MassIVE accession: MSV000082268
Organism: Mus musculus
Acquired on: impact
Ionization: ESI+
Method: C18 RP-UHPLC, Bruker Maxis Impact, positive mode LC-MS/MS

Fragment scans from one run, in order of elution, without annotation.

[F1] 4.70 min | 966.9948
strong (>30%): 583.307 475.208 227.096 326.162 638.332 455.252 584.310 235.137
medium (5-30%): 342.172 199.102 249.119 296.188 245.121 217.127 888.442 263.132 887.943 197.123 908.462 476.211 756.880 409.232 537.287 809.397 340.152 136.071 308.188 472.279 639.334 888.946 620.324 700.341 150.053 169.128 427.259 757.381

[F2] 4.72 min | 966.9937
strong (>30%): 583.307 475.208 227.096 326.162 638.332 455.252 584.309 342.171 235.137
medium (5-30%): 245.121 296.188 217.127 249.119 199.102 887.941 888.443 263.131 197.122 476.212 537.285 340.152 809.395 908.460 409.233 136.071 472.279 308.188 756.877 620.321 700.338 391.222 757.382 169.128 150.053 555.314 888.945

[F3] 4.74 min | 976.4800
strong (>30%): 235.137 217.127 136.071 263.131 340.151 245.120 709.678
medium (5-30%): 475.208 700.340 710.009 700.839 226.112 710.348 756.880 757.383 360.181 453.231 910.944 227.097 910.700 816.413 578.282 887.939 911.201 638.331 888.444 911.454 236.139 409.233 757.883 425.239 578.785 860.418 910.449 218.130 701.339

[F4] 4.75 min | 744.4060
strong (>30%): 356.244 183.143 211.138 217.076 146.113
medium (5-30%): 615.312 259.195 615.812 357.247 189.081 316.141 110.067 461.724 251.143 672.299 70.063 86.093 510.246 566.786 559.224 567.289 462.224 212.140 461.274 184.146 607.301 706.366 171.072 445.179 552.789 223.150 616.316 672.349 494.220 365.182 510.749

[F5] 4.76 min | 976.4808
strong (>30%): 235.137 217.127 136.071 245.121 263.130 340.153 227.093 710.348
medium (5-30%): 700.337 710.013 475.208 638.334 709.680 360.180 453.235 326.159 578.281 756.875 816.410 197.120 757.377 356.248 308.188 226.110 530.762 474.227 700.842 198.116 583.310 578.773 236.140 120.077 744.905 476.216 744.403 888.438

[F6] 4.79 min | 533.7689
strong (>30%): 120.076 180.096 227.096 465.237
medium (5-30%): 217.126 245.121 219.143 199.101 247.137 447.232 169.090 181.099 471.206 121.079 326.159 316.156 362.223 123.049 318.172 72.079 483.247 466.248 279.161 70.061 298.169 228.101 218.134 531.333 248.139
weak (<5%): 374.162 220.145 163.071 448.226 201.117 121.061 246.127

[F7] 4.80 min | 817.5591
strong (>30%): 355.253 373.263
medium (5-30%): 356.257 374.267 337.243
weak (<5%): 159.112 357.259 391.273 338.247 319.233 343.254 313.208 161.127 375.269

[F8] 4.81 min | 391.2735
strong (>30%): 355.253 159.112 161.127 147.112
medium (5-30%): 135.112 337.244 356.255 133.096 213.156 145.097 119.081 173.127 121.096 199.142 105.066 175.142 149.126 157.095 109.098 177.122 131.081 107.082 187.142 185.126 195.131 207.133 93.066 319.234 215.172 227.172 255.202 338.246 254.193 241.189 313.206 171.110

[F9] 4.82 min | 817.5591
strong (>30%): 355.253 373.263
medium (5-30%): 356.256 374.266 337.243 353.237
weak (<5%): 371.248 159.112 357.259 338.244 389.258 247.160 161.127 319.231

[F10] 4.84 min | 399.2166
strong (>30%): 168.096 274.136 214.117
medium (5-30%): 108.077 150.087 107.045 275.138 293.175 275.168 169.100 166.081 180.096 167.087 339.198 215.122
weak (<5%): 126.087 233.156 272.120 197.093 276.142 276.169 151.087 83.082 124.071 256.127

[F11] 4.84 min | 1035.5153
strong (>30%): 640.348 392.182 323.163 410.193 491.247
medium (5-30%): 641.353 120.077 526.256 393.183 395.216 543.298 159.108 278.143 226.112 295.132 296.150 187.103 673.316 367.224 382.199 212.134 922.436 625.385 509.257 943.135 231.166 809.351 324.164 411.196 942.797 492.248 394.194 625.888 295.171 481.262 412.207

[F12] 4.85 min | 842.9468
strong (>30%): 431.265 432.268
medium (5-30%): 601.316 147.072 340.153 373.263 433.272 342.173 355.254 602.322 341.238 385.263 455.249 638.333
weak (<5%): 260.154 130.045 245.122 356.256 365.207 296.188 403.272 427.255 217.128 226.113 609.327 197.123 195.108 374.265 86.093 263.129 183.142 314.175 449.282 386.269 610.325 453.230

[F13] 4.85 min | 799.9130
strong (>30%): 341.238 359.248
medium (5-30%): 342.242 355.253 373.264 360.252 323.227
weak (<5%): 356.257 374.267 377.258

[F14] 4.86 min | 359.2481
strong (>30%): 341.238 171.111
medium (5-30%): 281.218 199.142 213.157 231.132 239.173 342.243 145.096 254.195 159.111 185.127 173.127 227.172 147.112 213.120 133.098 119.081 259.161 161.127 157.095 105.067 323.227 107.081 187.142 131.081 121.097 197.127 172.115 143.081 135.112 279.204 211.142 214.161
weak (<5%): 282.221 245.146

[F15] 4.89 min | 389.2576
strong (>30%): 353.237 335.227 371.248
medium (5-30%): 317.216 145.096 159.111 227.137 245.146 354.241 133.097 157.096 197.127 143.080 199.142 271.161 211.141 209.125 336.230 185.126 355.252 183.112 311.190 175.107 225.156 147.112 253.152 171.111 243.131 235.141 215.137 173.127 223.142 229.152 95.082 119.082 243.166

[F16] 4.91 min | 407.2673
strong (>30%): 353.237 307.234 243.130 213.157 371.247 335.228
medium (5-30%): 354.241 197.127 157.096 145.096 325.242 147.112 199.141 231.168 245.145 159.113 185.125 227.137 225.158 271.160 308.236 211.143 131.082 183.111 171.111 209.124 214.160 336.232 105.065 133.095 163.108 372.253 119.081 109.097 285.175 244.132

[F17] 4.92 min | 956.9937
strong (>30%): 583.306 475.208 227.096 340.152 326.162 638.332 455.252 453.234 933.514 249.119 584.309
medium (5-30%): 226.111 342.170 365.207 609.322 199.102 908.460 809.396 868.443 476.211 867.937 217.127 263.130 871.446 296.188 834.445 245.121 150.053 934.519 360.182 472.278 864.433 409.233 312.158 337.215 425.237

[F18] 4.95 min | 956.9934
strong (>30%): 583.308 475.208 227.096 340.152 326.163 638.331 226.112 584.311 245.122 365.208 455.254 453.231 609.321 342.172 217.127 933.513
medium (5-30%): 249.119 263.134 296.188 809.397 871.448 199.102 360.179 908.456 476.210 187.139 70.063 834.453 337.212 537.287 639.334 555.313 472.279 934.513 312.156 150.053

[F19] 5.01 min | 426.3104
strong (>30%): 355.254
medium (5-30%): 356.258 373.266 337.248 213.158 145.097 227.174 159.112 411.211 131.081 261.180 173.124 199.142 245.151 119.082
weak (<5%): 187.141 161.129 93.067 201.158 157.098 273.178 371.250 241.189 121.098 374.268 207.130 105.066 357.261 193.117 175.145 171.111 211.142 247.166 313.208 183.112 185.130

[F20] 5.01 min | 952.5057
strong (>30%): 583.307 227.095 457.253 340.151 638.330 226.111 326.161 584.307 245.121
medium (5-30%): 453.236 455.250 342.173 231.163 216.092 933.513 640.342 365.207 217.127 197.123 199.101 187.138 337.211 908.464 458.258 120.077 454.227 360.185 235.137 392.182 834.453 296.188 312.161 809.397 639.330 868.440 609.325

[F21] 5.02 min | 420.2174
strong (>30%): 295.136
medium (5-30%): 166.081 296.139 130.061 180.097
weak (<5%): 280.109 297.143 167.085 235.116 131.066 277.124

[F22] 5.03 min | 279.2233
strong (>30%): 201.041 219.051
medium (5-30%): 220.051 81.066 202.044 173.047
weak (<5%): 109.099 183.031

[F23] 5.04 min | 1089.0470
strong (>30%): 640.349 392.181 323.163 641.352 410.191 491.247
medium (5-30%): 187.138 395.217 509.255 526.259 226.114 673.316 295.133 120.076 393.184 219.125 840.454 622.337 377.209 159.107 212.134 492.248 543.298 295.167 527.263 324.167 217.128 187.102 394.192 231.164 367.221 278.142 382.197 411.193 201.117 645.323

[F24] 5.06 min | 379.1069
strong (>30%): 165.013
medium (5-30%): 273.065 183.023 285.068 153.014 166.016 147.040 107.046
weak (<5%): 141.015 191.027 274.070 379.107 286.071 376.274 243.058

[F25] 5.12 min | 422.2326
strong (>30%): 130.061 168.097
medium (5-30%): 180.097 131.064 293.176
weak (<5%): 108.077 169.098 181.100 150.088 126.087 341.236 405.251 145.097 109.097 351.224 227.136

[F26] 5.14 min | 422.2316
strong (>30%): 240.225 130.061
medium (5-30%): 168.097 241.227 180.096 149.090
weak (<5%): 293.173 199.147 371.247 183.165 249.152 245.144 372.261

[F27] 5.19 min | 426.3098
strong (>30%): 355.253 373.263
medium (5-30%): 356.257 147.112 247.162 411.208 161.127 213.157 261.178 159.112 374.267 245.147 207.132 145.096 107.082 337.244 133.097 119.081 199.142 371.246 211.142
weak (<5%): 231.167 259.159 235.162 135.112 173.125 227.136 171.112 273.178 195.133 227.172 225.157 121.096 412.206 193.116 157.096

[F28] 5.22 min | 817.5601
strong (>30%): 355.254 373.264
medium (5-30%): 356.257 374.267
weak (<5%): 337.244 357.260 375.269 245.147

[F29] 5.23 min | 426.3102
strong (>30%): 355.253
medium (5-30%): 356.257 373.263 411.209 213.157 245.146 199.143
weak (<5%): 337.243 227.173 147.111 159.113 145.096 247.161 357.260 254.196 261.178 161.128 259.161 412.214 133.096 273.177 107.082

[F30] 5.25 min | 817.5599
strong (>30%): 355.254 373.263
medium (5-30%): 356.257 374.267
weak (<5%): 337.243 357.260 245.146

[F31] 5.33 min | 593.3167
strong (>30%): 180.097 303.162
medium (5-30%): 343.155 181.100 304.165 468.236 344.163 124.072
weak (<5%): 469.241 164.065

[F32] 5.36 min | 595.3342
strong (>30%): 180.097 303.162
medium (5-30%): 181.100 470.251 304.164
weak (<5%): 124.071 305.175 345.171 471.256

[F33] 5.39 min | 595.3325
strong (>30%): 180.097 303.162
medium (5-30%): 181.100 304.165 343.156 468.237 344.162 124.072
weak (<5%): 470.254 345.169 305.173 469.239

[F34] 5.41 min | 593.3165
strong (>30%): 180.097 303.162
medium (5-30%): 181.100 304.165 124.071
weak (<5%): 343.156 344.163 470.252 305.176 468.236

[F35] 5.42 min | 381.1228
strong (>30%): 181.044 107.045
medium (5-30%): 163.035 165.013 139.035 287.082 193.044 182.048 169.044 275.084 269.076
weak (<5%): 273.069 108.050 183.026 285.068 288.084 153.015 140.037 164.037

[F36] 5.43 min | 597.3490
strong (>30%): 180.097
medium (5-30%): 181.100 303.162
weak (<5%): 305.177 470.252 126.087

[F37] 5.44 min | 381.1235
strong (>30%): 181.044 107.046
medium (5-30%): 163.034 165.014 139.034 287.084 182.050 169.045 193.044 145.100 269.072 95.082
weak (<5%): 108.050 187.141 275.079

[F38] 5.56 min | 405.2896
strong (>30%): 369.269 147.112 161.128 159.112 337.243 199.143 173.127
medium (5-30%): 135.112 133.097 370.274 145.097 213.159 177.123 185.127 119.082 175.143 105.067 207.133 121.097 149.128 227.174 175.107 355.255 131.081 319.234 109.098 157.096 221.147 115.072 95.082 387.279 107.083 215.174 171.112 189.121 187.144

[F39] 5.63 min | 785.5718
strong (>30%): 357.270
medium (5-30%): 358.273 339.259 375.280 340.262
weak (<5%): 359.275 135.112 376.284 321.248 373.262 247.162 221.149 261.176

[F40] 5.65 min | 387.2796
strong (>30%): 159.112 147.112 145.097 309.250 161.128 369.268 355.255 133.097 135.112 337.243 173.127 199.143 149.128 107.082 213.158 177.123 121.097 105.066 119.082 109.097 175.143 201.158 185.128 215.174 157.097
medium (5-30%): 187.142 227.173 171.112 131.082 95.082 175.106 93.067 143.082 115.072 319.235 241.187
